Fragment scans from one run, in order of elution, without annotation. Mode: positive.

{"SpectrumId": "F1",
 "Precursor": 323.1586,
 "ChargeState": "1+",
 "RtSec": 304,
 "peaks": [[95.087,21],[109.103,19],[153.056,21],[209.117,332],[237.112,300],[269.138,94],[293.177,20],[305.215,51],[307.231,22],[323.159,999]]}

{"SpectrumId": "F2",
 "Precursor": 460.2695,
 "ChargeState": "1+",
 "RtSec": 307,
 "peaks": [[113.061,91],[119.087,622],[120.090,46],[133.066,999],[134.070,118],[135.082,142],[151.077,43],[263.132,92],[281.137,209],[324.168,94]]}

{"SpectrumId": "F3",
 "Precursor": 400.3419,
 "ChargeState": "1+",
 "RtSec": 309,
 "peaks": [[116.072,36],[172.133,999],[173.139,114],[208.136,87],[284.229,54],[284.258,846],[285.262,208],[296.294,533],[297.298,404],[400.342,849]]}

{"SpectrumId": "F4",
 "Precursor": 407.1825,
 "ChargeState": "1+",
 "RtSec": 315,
 "peaks": [[95.087,10],[133.065,223],[134.069,25],[235.137,11],[257.047,15],[325.153,10],[326.945,11],[327.166,13],[343.162,11],[407.182,999]]}

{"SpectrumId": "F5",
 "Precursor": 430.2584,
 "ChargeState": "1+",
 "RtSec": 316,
 "peaks": [[133.065,999],[134.068,102],[251.127,181],[252.135,43]]}

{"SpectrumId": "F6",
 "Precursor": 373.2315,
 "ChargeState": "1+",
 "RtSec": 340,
 "peaks": [[90.977,575],[95.087,40],[159.119,41],[201.127,93],[223.113,63],[262.147,45],[327.190,54],[327.227,999],[328.230,256],[329.248,50]]}

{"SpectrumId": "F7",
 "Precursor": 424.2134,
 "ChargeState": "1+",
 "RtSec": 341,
 "peaks": [[89.060,54],[333.151,52],[335.166,297],[336.177,78],[337.182,999],[338.185,242],[353.183,67],[355.193,821],[356.196,228],[384.200,55]]}

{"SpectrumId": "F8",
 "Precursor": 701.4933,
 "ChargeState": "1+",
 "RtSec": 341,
 "peaks": [[89.060,99],[90.977,417],[133.088,70],[327.190,38],[327.227,959],[328.230,219],[351.253,32],[373.188,40],[373.232,999],[374.235,242]]}

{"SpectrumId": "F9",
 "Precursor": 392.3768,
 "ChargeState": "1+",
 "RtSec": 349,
 "peaks": [[89.061,196],[149.023,999],[150.027,408],[307.135,136],[309.150,286],[311.172,150],[327.161,196],[329.177,993],[330.180,192],[347.187,556]]}

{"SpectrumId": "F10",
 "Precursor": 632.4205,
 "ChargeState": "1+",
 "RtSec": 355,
 "peaks": [[85.077,34],[103.088,33],[193.089,130],[211.096,999],[212.103,117],[248.132,119],[266.143,114],[271.121,40],[293.173,144],[632.413,360]]}

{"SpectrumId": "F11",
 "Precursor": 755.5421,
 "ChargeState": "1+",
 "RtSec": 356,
 "peaks": [[85.077,999],[131.083,165],[244.172,104],[288.164,158],[306.169,197],[316.160,120],[324.185,117],[362.159,339],[366.198,113],[380.170,347]]}

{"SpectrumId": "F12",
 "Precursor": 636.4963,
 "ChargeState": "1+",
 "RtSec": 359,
 "peaks": [[223.147,263],[251.138,411],[269.149,480],[289.191,501],[311.160,428],[317.186,686],[335.196,999],[363.264,410],[381.275,286],[423.285,338]]}

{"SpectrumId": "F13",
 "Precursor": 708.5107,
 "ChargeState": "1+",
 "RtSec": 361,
 "peaks": [[383.140,269],[439.203,560],[495.265,999],[496.269,454],[551.328,421],[552.333,238],[607.391,478],[608.395,269],[663.453,352],[664.455,250]]}

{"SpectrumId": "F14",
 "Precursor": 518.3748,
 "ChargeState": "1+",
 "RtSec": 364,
 "peaks": [[128.082,48],[249.067,107],[305.130,340],[306.133,78],[361.192,999],[362.195,300],[417.255,470],[418.258,174],[473.317,380],[474.321,173]]}

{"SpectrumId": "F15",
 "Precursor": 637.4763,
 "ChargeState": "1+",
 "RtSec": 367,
 "peaks": [[223.144,999],[251.139,422],[269.149,903],[311.160,340],[353.206,264],[381.275,590],[423.285,542],[465.332,396],[577.457,421],[637.478,248]]}

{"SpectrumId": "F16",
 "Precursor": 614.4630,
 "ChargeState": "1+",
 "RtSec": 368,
 "peaks": [[95.087,104],[110.073,249],[177.094,243],[193.052,247],[211.063,264],[213.076,999],[229.074,110],[269.140,183],[285.136,170],[397.266,85]]}

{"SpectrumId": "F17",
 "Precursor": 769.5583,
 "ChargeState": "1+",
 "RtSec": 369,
 "peaks": [[242.154,233],[260.164,223],[270.149,250],[288.159,412],[306.170,310],[316.154,213],[334.164,999],[335.168,178],[352.175,926],[408.238,365]]}

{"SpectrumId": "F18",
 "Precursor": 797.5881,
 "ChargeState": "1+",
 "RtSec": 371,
 "peaks": [[85.077,999],[87.045,75],[95.087,73],[117.093,133],[131.083,185],[316.159,65],[334.171,297],[352.182,298],[353.184,63],[408.245,126]]}

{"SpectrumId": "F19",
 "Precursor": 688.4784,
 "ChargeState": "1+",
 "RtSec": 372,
 "peaks": [[244.138,105],[251.096,151],[252.097,91],[253.110,98],[262.146,42],[308.154,147],[516.328,148],[628.466,136],[629.465,101],[688.475,999]]}

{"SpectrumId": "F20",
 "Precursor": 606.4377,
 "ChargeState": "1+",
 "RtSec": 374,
 "peaks": [[217.126,72],[258.148,122],[276.159,397],[304.154,221],[322.164,999],[323.168,214],[434.291,266],[435.293,86],[546.418,93],[606.435,177]]}

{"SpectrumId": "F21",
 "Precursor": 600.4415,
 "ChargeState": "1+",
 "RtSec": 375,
 "peaks": [[161.060,114],[179.070,141],[189.057,76],[197.084,90],[207.065,213],[225.076,999],[226.079,138],[227.093,130],[281.142,95],[490.315,136]]}

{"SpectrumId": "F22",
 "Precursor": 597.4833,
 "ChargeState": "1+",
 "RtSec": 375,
 "peaks": [[163.112,166],[190.123,224],[192.138,444],[218.117,116],[236.128,179],[264.123,999],[265.126,178],[282.133,629],[283.137,110],[338.195,131]]}

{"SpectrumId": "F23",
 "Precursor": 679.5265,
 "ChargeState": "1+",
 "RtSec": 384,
 "peaks": [[251.142,167],[279.133,499],[335.197,215],[353.209,208],[391.259,999],[392.262,210],[409.270,291],[465.332,214],[495.266,211],[521.405,162]]}

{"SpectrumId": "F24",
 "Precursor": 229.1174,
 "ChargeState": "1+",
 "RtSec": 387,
 "peaks": [[106.040,211],[110.072,165],[147.068,707],[147.080,191],[148.089,274],[149.082,256],[187.098,503],[188.094,300],[188.108,999],[189.115,218]]}

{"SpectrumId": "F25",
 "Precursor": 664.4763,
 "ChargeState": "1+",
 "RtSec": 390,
 "peaks": [[216.140,56],[278.142,163],[380.209,56],[439.209,81],[492.339,56],[495.273,176],[496.277,84],[552.347,266],[553.366,72],[664.477,999]]}

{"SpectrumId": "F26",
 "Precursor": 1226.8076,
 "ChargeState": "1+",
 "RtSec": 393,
 "peaks": [[203.107,148],[219.174,96],[259.131,31],[259.143,52],[259.169,999],[260.172,160]]}

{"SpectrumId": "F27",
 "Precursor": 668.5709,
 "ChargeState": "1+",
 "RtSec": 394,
 "peaks": [[85.077,82],[85.103,952],[87.045,112],[89.061,999],[99.118,74],[117.093,375],[133.086,423],[141.165,128],[161.119,86],[273.245,106]]}

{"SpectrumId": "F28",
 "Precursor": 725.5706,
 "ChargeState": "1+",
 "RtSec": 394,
 "peaks": [[169.052,288],[218.157,300],[244.133,597],[246.153,768],[290.139,688],[294.137,118],[318.139,351],[336.144,999],[337.152,249],[392.206,442]]}

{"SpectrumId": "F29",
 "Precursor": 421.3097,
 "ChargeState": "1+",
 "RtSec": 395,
 "peaks": [[89.060,6],[109.102,8],[309.184,53],[310.191,8],[365.247,166],[366.250,57],[421.310,999]]}

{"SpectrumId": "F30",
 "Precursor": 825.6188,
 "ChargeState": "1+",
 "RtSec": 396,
 "peaks": [[242.157,86],[260.164,251],[270.150,112],[288.159,261],[306.170,216],[316.154,142],[334.165,999],[335.168,235],[352.175,572],[353.180,113]]}

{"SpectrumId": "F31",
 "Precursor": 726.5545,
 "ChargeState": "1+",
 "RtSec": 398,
 "peaks": [[98.061,447],[182.084,789],[200.092,482],[228.086,950],[237.076,433],[294.133,999],[312.149,468],[340.212,548],[554.406,484],[666.531,611]]}

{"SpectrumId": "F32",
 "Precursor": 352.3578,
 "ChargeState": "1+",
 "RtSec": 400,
 "peaks": [[85.078,21],[86.098,76],[95.087,18],[148.019,16],[158.155,21],[264.956,19],[284.299,38],[304.331,16],[312.330,71],[352.357,999]]}

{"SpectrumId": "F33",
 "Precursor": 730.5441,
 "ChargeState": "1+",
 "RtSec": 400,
 "peaks": [[193.089,175],[211.100,106],[221.084,124],[239.069,67],[239.091,999],[240.098,101],[257.102,251],[258.109,42],[391.290,87],[730.537,45]]}

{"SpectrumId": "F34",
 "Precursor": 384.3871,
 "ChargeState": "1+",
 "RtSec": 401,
 "peaks": [[83.087,54],[97.102,45],[310.310,228],[311.319,73],[328.285,59],[328.321,999],[329.324,283],[338.342,131]]}

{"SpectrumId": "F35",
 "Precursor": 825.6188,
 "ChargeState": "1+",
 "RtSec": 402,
 "peaks": [[242.158,147],[260.165,138],[270.148,175],[288.159,336],[306.170,181],[316.154,161],[334.164,903],[335.169,181],[352.175,999],[353.178,165]]}

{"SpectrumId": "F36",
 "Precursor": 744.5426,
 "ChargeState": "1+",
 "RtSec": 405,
 "peaks": [[207.103,83],[251.094,81],[253.110,329],[269.106,210],[270.108,105],[308.153,91],[460.269,81],[572.402,115],[684.519,141],[744.539,999]]}

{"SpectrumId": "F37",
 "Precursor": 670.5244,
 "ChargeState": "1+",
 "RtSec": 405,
 "peaks": [[91.927,48],[193.052,140],[195.067,59],[211.060,401],[212.068,45],[213.076,999],[214.081,107],[231.087,66],[489.236,49],[573.741,44]]}

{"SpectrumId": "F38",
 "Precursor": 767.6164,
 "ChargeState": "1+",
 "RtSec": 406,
 "peaks": [[85.077,136],[87.093,363],[251.094,122],[262.146,132],[269.106,286],[290.141,104],[308.149,999],[309.158,326],[324.193,75],[326.163,179]]}

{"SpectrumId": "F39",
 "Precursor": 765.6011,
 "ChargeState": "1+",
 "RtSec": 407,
 "peaks": [[85.077,106],[216.141,91],[234.152,109],[244.134,169],[262.148,173],[280.156,69],[290.143,122],[308.149,999],[309.154,157],[326.165,145]]}

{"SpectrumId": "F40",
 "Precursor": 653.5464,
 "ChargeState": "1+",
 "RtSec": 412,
 "peaks": [[107.051,75],[163.111,150],[190.122,231],[192.138,392],[218.121,95],[236.128,167],[264.123,999],[265.126,179],[282.133,783],[283.137,145]]}

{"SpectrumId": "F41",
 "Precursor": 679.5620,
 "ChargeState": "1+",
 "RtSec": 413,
 "peaks": [[163.114,148],[190.125,201],[192.141,389],[236.132,169],[264.123,999],[265.130,181],[282.133,859],[283.142,168],[495.267,246],[551.337,133]]}

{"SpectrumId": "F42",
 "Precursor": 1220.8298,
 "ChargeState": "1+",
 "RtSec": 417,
 "peaks": [[107.051,226],[163.112,525],[219.174,620],[259.173,260],[563.226,999],[564.244,253],[619.290,365],[675.352,382],[729.292,390],[731.410,408]]}

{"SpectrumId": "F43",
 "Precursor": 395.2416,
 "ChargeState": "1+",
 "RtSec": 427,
 "peaks": [[90.978,202],[144.140,152],[158.965,66],[206.120,92],[284.298,83],[303.234,72],[349.195,85],[349.234,491],[350.241,94],[395.241,999]]}

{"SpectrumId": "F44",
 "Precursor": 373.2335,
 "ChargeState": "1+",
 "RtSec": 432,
 "peaks": [[90.977,768],[124.008,55],[327.227,999],[328.237,261]]}

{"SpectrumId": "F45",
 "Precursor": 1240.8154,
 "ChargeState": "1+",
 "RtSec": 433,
 "peaks": [[203.106,160],[219.178,71],[259.143,55],[259.169,999],[260.172,144]]}

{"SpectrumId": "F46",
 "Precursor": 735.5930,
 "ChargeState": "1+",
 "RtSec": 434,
 "peaks": [[233.132,115],[251.143,131],[279.134,565],[297.146,185],[391.259,999],[392.263,292],[409.270,358],[521.395,360],[522.408,145],[735.602,157]]}

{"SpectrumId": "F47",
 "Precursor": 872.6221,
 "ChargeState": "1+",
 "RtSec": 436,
 "peaks": [[294.699,41],[316.159,80],[362.164,72],[588.353,75],[700.482,128],[719.395,38],[812.617,150],[813.617,58],[826.466,43],[872.620,999]]}

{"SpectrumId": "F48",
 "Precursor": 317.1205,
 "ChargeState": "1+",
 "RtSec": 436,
 "peaks": [[80.949,166],[82.946,45],[87.093,24],[90.977,45],[112.088,25],[122.073,26],[149.061,37],[150.065,45],[197.052,25],[317.120,999]]}

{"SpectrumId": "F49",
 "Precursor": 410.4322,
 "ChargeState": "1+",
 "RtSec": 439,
 "peaks": [[81.071,202],[85.102,242],[95.087,182],[107.967,999],[186.187,266],[200.203,170],[214.255,218],[242.248,203],[284.298,288],[343.228,880]]}

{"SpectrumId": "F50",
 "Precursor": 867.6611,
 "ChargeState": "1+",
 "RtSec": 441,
 "peaks": [[288.163,245],[290.179,122],[298.148,269],[316.160,380],[334.171,233],[362.159,952],[363.171,257],[380.170,999],[381.182,230],[436.240,227]]}

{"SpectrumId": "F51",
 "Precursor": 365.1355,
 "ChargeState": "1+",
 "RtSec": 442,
 "peaks": [[110.072,56],[161.084,36],[183.829,33],[184.891,50],[257.230,50],[283.249,32],[303.235,42],[307.783,35],[319.228,41],[365.136,999]]}

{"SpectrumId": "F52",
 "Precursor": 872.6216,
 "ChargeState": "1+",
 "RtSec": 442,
 "peaks": [[244.173,45],[288.164,56],[316.156,46],[325.135,45],[344.154,42],[362.165,168],[700.483,55],[701.485,44],[812.618,91],[872.622,999]]}

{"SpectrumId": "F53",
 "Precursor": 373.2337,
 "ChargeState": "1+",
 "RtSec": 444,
 "peaks": [[80.949,35],[90.977,665],[327.192,65],[327.226,999],[328.229,213],[329.245,52],[373.237,207]]}

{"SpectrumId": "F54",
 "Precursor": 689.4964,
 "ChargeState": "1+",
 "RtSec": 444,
 "peaks": [[80.949,11],[90.978,12],[239.237,14],[465.256,68],[466.258,23],[577.371,240],[578.384,67],[579.393,24],[689.495,999]]}

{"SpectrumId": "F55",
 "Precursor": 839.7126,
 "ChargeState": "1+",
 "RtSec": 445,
 "peaks": [[95.086,74],[117.092,65],[563.156,65],[758.371,68],[775.314,65],[839.708,999]]}

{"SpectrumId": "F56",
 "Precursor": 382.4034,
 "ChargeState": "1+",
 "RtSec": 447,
 "peaks": [[97.102,63],[110.073,38],[158.154,280],[214.255,77],[315.197,152],[321.316,52],[336.899,46],[338.348,194],[343.229,132],[382.408,999]]}

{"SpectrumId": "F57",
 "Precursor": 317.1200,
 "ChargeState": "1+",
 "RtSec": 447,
 "peaks": [[80.949,249],[82.946,92],[90.978,91],[104.892,18],[113.061,20],[149.061,41],[150.064,21],[190.113,21],[301.185,29],[317.120,999]]}

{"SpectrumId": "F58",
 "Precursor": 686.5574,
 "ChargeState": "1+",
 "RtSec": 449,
 "peaks": [[151.075,312],[169.050,400],[169.086,131],[195.065,276],[197.084,215],[223.060,283],[241.070,999],[242.074,151],[297.133,252],[315.149,102]]}

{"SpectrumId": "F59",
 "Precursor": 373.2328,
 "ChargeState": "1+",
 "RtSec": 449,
 "peaks": [[90.977,789],[94.070,32],[164.121,35],[221.216,40],[228.182,33],[245.745,38],[327.226,999],[328.236,202]]}

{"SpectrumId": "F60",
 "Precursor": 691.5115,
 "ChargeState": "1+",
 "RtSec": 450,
 "peaks": [[90.978,14],[96.943,7],[104.848,8],[129.941,9],[467.269,51],[556.811,9],[579.386,142],[580.388,76],[691.511,999]]}

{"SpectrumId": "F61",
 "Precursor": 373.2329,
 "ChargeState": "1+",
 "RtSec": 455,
 "peaks": [[80.949,36],[90.977,627],[217.928,36],[327.193,53],[327.227,999],[328.231,250],[329.248,38]]}

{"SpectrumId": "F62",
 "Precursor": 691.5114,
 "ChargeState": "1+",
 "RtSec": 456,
 "peaks": [[80.949,15],[158.965,16],[216.925,16],[416.946,16],[467.269,23],[468.268,19],[579.386,137],[580.399,26],[685.487,16],[691.510,999]]}

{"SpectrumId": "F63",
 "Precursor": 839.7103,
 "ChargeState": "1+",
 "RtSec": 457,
 "peaks": [[81.071,57],[90.978,58],[95.087,77],[121.102,85],[194.820,48],[344.949,54],[563.505,60],[583.480,64],[585.492,52],[839.707,999]]}

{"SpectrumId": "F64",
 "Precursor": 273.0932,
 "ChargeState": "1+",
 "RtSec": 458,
 "peaks": [[97.066,250],[110.073,269],[136.088,240],[146.999,252],[150.093,265],[150.104,999],[165.009,357],[167.008,282],[174.010,588],[201.166,295]]}

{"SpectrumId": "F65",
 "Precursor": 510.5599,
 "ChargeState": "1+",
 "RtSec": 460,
 "peaks": [[85.102,38],[90.978,30],[254.287,41],[260.004,35],[282.320,32],[328.232,37],[374.236,47],[492.558,69],[504.392,35],[510.562,999]]}

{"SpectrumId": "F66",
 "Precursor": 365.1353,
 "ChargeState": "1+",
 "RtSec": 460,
 "peaks": [[90.978,28],[162.999,42],[184.891,74],[303.238,44],[365.135,999]]}

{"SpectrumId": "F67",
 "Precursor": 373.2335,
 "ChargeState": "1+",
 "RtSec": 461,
 "peaks": [[90.977,717],[327.193,43],[327.227,999],[328.230,279],[373.236,240]]}

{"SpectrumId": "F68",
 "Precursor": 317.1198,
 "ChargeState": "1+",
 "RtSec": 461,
 "peaks": [[80.948,280],[82.946,143],[90.978,98],[111.093,21],[111.916,20],[149.061,31],[150.064,24],[181.951,24],[246.925,19],[317.120,999]]}

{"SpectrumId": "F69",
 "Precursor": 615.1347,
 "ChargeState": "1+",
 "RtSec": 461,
 "peaks": [[91.059,271],[107.968,69],[241.094,196],[287.011,207],[288.009,82],[343.225,118],[357.074,307],[358.074,104],[359.074,262],[615.137,999]]}

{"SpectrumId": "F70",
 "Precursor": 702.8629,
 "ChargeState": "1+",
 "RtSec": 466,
 "peaks": [[90.977,406],[158.964,493],[226.951,999],[227.955,39],[294.938,68],[362.926,169],[430.914,51]]}

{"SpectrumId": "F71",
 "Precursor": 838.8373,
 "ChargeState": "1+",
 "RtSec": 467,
 "peaks": [[80.949,85],[90.977,324],[158.964,431],[216.924,30],[226.931,51],[226.951,999],[227.957,36],[294.942,47],[362.926,241],[430.914,162]]}

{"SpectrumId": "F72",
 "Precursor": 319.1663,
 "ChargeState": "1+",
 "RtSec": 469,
 "peaks": [[90.978,34],[149.072,17],[184.892,149],[216.853,43],[234.860,64],[252.880,16],[256.845,65],[272.860,39],[274.855,270],[319.166,999]]}

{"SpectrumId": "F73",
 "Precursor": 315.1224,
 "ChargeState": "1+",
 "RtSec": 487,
 "peaks": [[105.035,213],[149.060,999],[150.063,123],[248.904,50]]}

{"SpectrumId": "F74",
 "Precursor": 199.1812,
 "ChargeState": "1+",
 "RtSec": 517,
 "peaks": [[100.077,221],[128.951,999],[135.945,356],[140.049,283],[146.961,726],[153.958,258],[155.975,276],[158.963,373],[194.944,267],[199.181,321]]}

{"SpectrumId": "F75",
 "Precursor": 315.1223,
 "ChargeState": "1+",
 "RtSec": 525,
 "peaks": [[105.035,235],[149.060,999],[150.063,131]]}

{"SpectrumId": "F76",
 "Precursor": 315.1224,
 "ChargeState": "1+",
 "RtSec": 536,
 "peaks": [[105.035,181],[149.060,999],[150.063,116]]}

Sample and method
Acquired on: Q Exactive
Study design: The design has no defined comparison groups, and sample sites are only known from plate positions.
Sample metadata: method: Q Exactive, data-dependent MS/MS; run type: blank
Title: Wide MS Course Human Habitat Group 1
